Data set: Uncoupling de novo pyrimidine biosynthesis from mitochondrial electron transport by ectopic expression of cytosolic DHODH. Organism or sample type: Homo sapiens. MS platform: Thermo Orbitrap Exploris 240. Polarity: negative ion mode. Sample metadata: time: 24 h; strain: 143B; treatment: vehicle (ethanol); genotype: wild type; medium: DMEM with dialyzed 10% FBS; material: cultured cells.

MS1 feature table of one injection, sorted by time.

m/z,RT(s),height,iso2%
100.986,611,1.8e5,-
601.936,612,3.8e5,-
274.872,612,1.2e5,-
503.958,613,4.2e5,-
360.970,613,3.1e5,-
251.470,614,4.1e5,-
579.954,614,3.6e5,-
239.140,614,2.6e5,-
503.946,614,2.1e5,-
101.061,615,1.3e6,-
90.971,615,1.9e5,-
131.071,615,1.8e5,-
115.004,616,2.3e5,-
255.224,617,2.3e5,-
392.892,617,1.9e5,-
402.010,617,1.8e5,-
171.066,617,1.6e5,-
84.009,618,3.4e5,-
118.952,619,2.7e5,-
87.045,620,1.7e5,-
306.077,620,2.5e5,-
422.087,621,3.1e5,-
131.035,621,2.1e5,-
285.271,623,4.0e5,-
432.970,624,2.9e5,-
102.056,624,1.3e5,-
199.134,625,2.2e5,-
163.062,626,2.9e5,-
100.986,626,2.5e5,-
260.892,626,2.1e5,-
89.043,626,1.2e5,-
174.957,627,1.8e6,-
283.191,627,1.4e5,-
184.961,628,2.8e5,-
185.082,629,2.0e5,-
238.910,629,1.9e5,-
116.929,630,1.4e6,-
134.047,631,1.8e5,-
392.892,632,1.5e5,-
429.020,633,1.4e5,-
185.155,635,2.2e5,-
601.009,635,1.1e6,-
182.964,635,6.4e5,-
213.150,635,2.1e5,-
522.987,636,7.6e5,-
698.986,636,5.3e5,-
274.882,636,3.3e5,-
622.991,636,2.9e5,-
559.930,636,2.1e5,-
64.337,637,1.3e6,-
641.942,637,5.9e5,-
577.903,637,3.6e5,-
271.473,637,3.3e5,-
289.010,637,3.0e5,-
572.486,637,2.8e5,-
402.994,637,2.5e5,-
720.967,637,1.9e5,-
561.490,638,2.6e5,-
543.952,639,7.0e5,-
619.960,639,3.7e5,-
582.035,639,2.4e5,-
199.000,639,2.2e5,-
64.448,639,1.9e5,-
543.965,640,1.0e6,-
578.901,640,2.6e5,-
697.947,640,2.4e5,-
442.017,641,3.0e5,-
271.228,641,2.4e5,-
523.988,642,3.1e5,-
113.024,642,2.5e5,-
178.884,643,1.4e5,-
196.895,644,1.7e6,-
131.035,644,2.4e5,-
117.929,645,2.0e5,-
197.895,646,2.6e5,-
90.971,646,2.1e5,-
103.999,646,1.8e5,-
272.934,647,3.1e5,-
63.809,648,1.1e5,-
88.040,649,3.5e5,-
136.892,649,1.4e5,-
182.964,650,6.0e5,-
199.134,651,3.6e5,-
269.249,652,2.8e5,-
237.134,652,2.7e5,-
131.035,652,2.0e5,-
153.067,652,1.5e5,-
224.916,653,2.8e5,-
308.057,653,1.8e5,-
174.957,654,2.2e6,-
226.864,655,4.7e5,-
118.952,657,2.1e5,-
158.944,657,1.7e5,-
271.228,659,2.3e5,-
213.150,659,2.2e5,-
111.020,659,1.6e5,-
157.123,660,2.7e5,-
115.076,660,1.5e5,-
131.071,661,1.6e5,-
316.898,662,2.8e5,-
